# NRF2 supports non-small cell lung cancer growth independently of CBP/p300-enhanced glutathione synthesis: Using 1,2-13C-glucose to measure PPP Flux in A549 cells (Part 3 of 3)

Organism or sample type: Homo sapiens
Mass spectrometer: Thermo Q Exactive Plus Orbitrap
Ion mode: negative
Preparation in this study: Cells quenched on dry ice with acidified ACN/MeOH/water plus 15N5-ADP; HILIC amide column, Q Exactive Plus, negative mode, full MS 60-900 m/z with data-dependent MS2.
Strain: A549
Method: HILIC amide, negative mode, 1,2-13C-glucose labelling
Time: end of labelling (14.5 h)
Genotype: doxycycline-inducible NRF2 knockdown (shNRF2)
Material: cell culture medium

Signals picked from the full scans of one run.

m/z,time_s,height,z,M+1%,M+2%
60.014,140,9.8e4,-,-,-
137.891,141,2.0e5,-,-,-
137.009,141,8.2e4,-,-,-
60.001,142,1.2e5,-,-,-
116.887,142,1.2e5,-,-,-
251.059,142,1.1e5,-,-,-
200.999,142,8.3e4,-,-,-
112.050,142,4.0e5,-,-,-
171.874,143,1.8e5,-,-,-
294.982,143,8.0e4,-,-,-
137.986,143,1.2e5,-,-,-
248.846,144,4.0e5,-,-,-
116.923,144,1.4e5,-,-,-
116.886,144,1.5e5,-,-,-
125.899,144,1.0e5,-,-,-
136.025,145,9.0e4,-,-,-
112.984,145,5.2e5,-,-,-
249.100,145,3.9e5,-,-,-
330.032,145,3.8e5,1,11,-
116.968,145,1.6e5,-,-,-
126.904,145,1.4e5,-,-,-
192.883,145,1.3e5,-,-,-
116.923,146,1.5e5,-,-,-
286.039,146,9.4e4,-,-,-
111.019,146,8.6e4,-,-,-
216.981,146,2.9e5,-,-,-
118.029,146,1.5e5,-,-,-
125.899,147,1.2e5,-,-,-
119.016,147,1.3e6,-,-,-
248.846,147,3.5e5,-,-,-
98.024,148,4.5e5,-,-,-
95.980,148,9.3e4,-,-,-
112.954,148,2.5e5,-,-,-
248.994,149,1.0e5,-,-,-
60.019,150,2.2e5,-,-,-
125.899,150,1.1e5,-,-,-
248.963,150,4.0e5,-,-,-
130.956,150,2.3e5,-,-,-
222.968,150,8.7e4,-,-,-
173.045,150,1.2e5,-,-,-
526.166,150,8.7e4,-,-,-
62.003,151,1.2e5,-,-,-
100.932,151,4.2e5,-,-,-
249.100,151,3.3e5,-,-,-
116.933,151,2.9e5,-,-,-
101.023,151,1.2e6,-,-,-
248.956,151,1.7e5,-,-,-
63.991,151,9.2e4,-,-,-
123.055,152,2.9e5,-,-,-
116.923,152,1.6e5,-,-,-
161.935,152,8.3e4,-,-,-
248.991,152,1.9e5,-,-,-
248.846,152,3.1e5,-,-,-
116.886,152,1.5e5,-,-,-
187.060,152,1.9e5,-,-,-
101.060,153,1.9e5,-,-,-
328.071,153,1.1e5,-,-,-
249.099,154,3.3e5,-,-,-
99.925,154,2.7e5,-,-,-
116.968,154,1.7e5,-,-,-
61.019,154,1.5e5,-,-,-
60.031,154,1.5e5,-,-,-
116.923,154,1.5e5,-,-,-
157.036,155,7.7e5,1,7,-
248.846,155,3.1e5,-,-,-
114.933,156,1.0e6,-,-,-
134.046,156,7.3e5,-,-,-
127.001,156,7.0e5,-,-,-
354.086,156,9.5e4,-,-,-
125.899,156,1.2e5,-,-,-
215.023,157,9.5e4,-,-,-
357.062,157,2.0e5,-,-,-
181.071,157,1.3e5,-,-,-
173.081,157,8.3e4,-,-,-
116.886,158,1.7e5,-,-,-
248.956,158,1.6e5,-,-,-
311.296,158,1.0e5,-,-,-
116.923,158,1.6e5,-,-,-
125.899,158,1.2e5,-,-,-
327.087,158,1.0e5,-,-,-
99.925,159,2.6e5,-,-,-
300.182,159,2.7e5,-,-,-
249.100,159,3.0e5,-,-,-
116.968,159,1.7e5,-,-,-
114.933,160,1.1e6,-,-,-
136.060,160,3.8e5,-,-,-
311.039,160,8.2e4,-,-,-
125.899,161,1.3e5,-,-,-
187.061,161,1.2e5,-,-,-
248.990,161,1.4e5,-,-,-
61.971,161,1.4e5,-,-,-
131.070,161,1.1e5,-,-,-
248.846,161,2.9e5,-,-,-
286.912,161,4.5e5,-,-,-
248.985,162,3.6e5,-,-,-
325.089,162,1.8e5,-,-,-
298.070,162,1.1e5,-,-,-
215.067,162,1.4e5,-,-,-
125.899,162,1.3e5,-,-,-
114.933,163,1.1e6,-,-,-
151.025,163,1.0e6,1,7,-
134.046,163,8.5e5,-,-,-
249.100,163,2.8e5,-,-,-
116.968,163,1.8e5,-,-,-
250.952,163,1.3e5,-,-,-
214.021,163,1.2e5,-,-,-
116.923,163,1.6e5,-,-,-
60.031,163,1.4e5,-,-,-
103.039,164,2.5e5,-,-,-
125.899,164,1.1e5,-,-,-
189.040,165,2.5e5,-,-,-
116.923,165,1.8e5,-,-,-
127.001,166,8.6e5,-,-,-
172.097,166,1.5e5,-,-,-
316.982,166,8.1e4,-,-,-
287.912,166,8.2e4,-,-,-
179.037,166,9.1e5,-,-,-
248.846,166,2.6e5,-,-,-
116.886,166,1.7e5,-,-,-
125.899,167,1.2e5,-,-,-
99.925,167,2.8e5,-,-,-
302.055,167,1.4e5,-,-,-
134.046,168,8.4e5,-,-,-
288.909,168,2.1e5,-,-,-
116.968,168,1.8e5,-,-,-
249.100,168,2.6e5,-,-,-
127.000,168,1.2e6,-,-,-
225.113,169,3.4e5,1,16,-
188.971,169,3.1e5,-,-,-
100.932,169,1.1e6,-,-,-
140.985,169,6.6e5,-,-,-
115.920,169,3.0e5,-,-,-
101.933,169,1.4e5,-,-,-
248.956,169,1.3e5,-,-,-
116.971,169,1.1e5,-,-,-
144.922,169,3.2e5,-,-,-
103.039,169,2.0e5,-,-,-
91.002,169,8.2e4,-,-,-
248.845,170,2.4e5,-,-,-
95.975,170,9.8e4,-,-,-
142.974,170,1.2e5,-,-,-
129.029,170,1.0e5,-,-,-
249.104,170,1.5e5,-,-,-
62.003,170,9.5e4,-,-,-
61.989,170,1.1e5,-,-,-
122.974,170,8.1e4,-,-,-
135.067,171,1.1e6,-,-,-
248.986,171,2.7e5,-,-,-
125.899,171,1.4e5,-,-,-
114.933,171,1.2e6,-,-,-
61.971,171,1.5e5,-,-,-
132.057,172,7.1e5,-,-,-
133.060,172,5.6e5,-,-,-
134.063,172,5.2e5,-,-,-
91.049,172,5.1e5,-,-,-
130.050,172,2.0e5,-,-,-
309.033,172,1.4e5,-,-,-
61.989,172,1.0e5,-,-,-
90.046,172,9.3e4,-,-,-
88.039,172,1.7e5,-,-,-
125.899,172,1.3e5,-,-,-
234.993,172,1.3e5,-,-,-
114.933,173,1.1e6,-,-,-
134.046,173,8.3e5,-,-,-
169.874,173,1.0e5,-,-,-
95.980,173,1.0e5,-,-,-
171.027,174,2.9e5,-,-,-
62.003,174,1.5e5,-,-,-
99.925,174,3.0e5,-,-,-
248.986,174,2.6e5,-,-,-
188.949,174,9.5e4,-,-,-
248.963,175,2.5e5,-,-,-
201.037,175,1.7e5,-,-,-
174.001,175,1.2e5,-,-,-
116.923,175,1.8e5,-,-,-
173.033,175,1.8e5,-,-,-
116.886,175,1.8e5,-,-,-
245.975,175,9.4e4,-,-,-
203.044,176,1.9e5,-,-,-
125.899,176,1.5e5,-,-,-
249.020,176,9.4e4,-,-,-
264.996,176,1.2e5,-,-,-
171.946,177,2.6e5,-,-,-
91.058,177,8.2e4,-,-,-
146.982,177,8.9e4,-,-,-
185.012,177,8.7e4,-,-,-
116.923,177,1.7e5,-,-,-
318.029,177,1.2e5,-,-,-
218.103,178,3.2e5,-,-,-
262.990,178,2.0e5,-,-,-
106.040,178,8.5e5,-,-,-
281.099,178,1.1e5,-,-,-
134.046,178,8.0e5,-,-,-
248.986,178,2.5e5,-,-,-
145.050,178,1.6e5,-,-,-
173.953,178,1.4e5,-,-,-
248.990,178,1.1e5,-,-,-
183.015,179,1.0e5,-,-,-
289.102,179,3.7e5,1,25,-
99.924,179,2.7e5,-,-,-
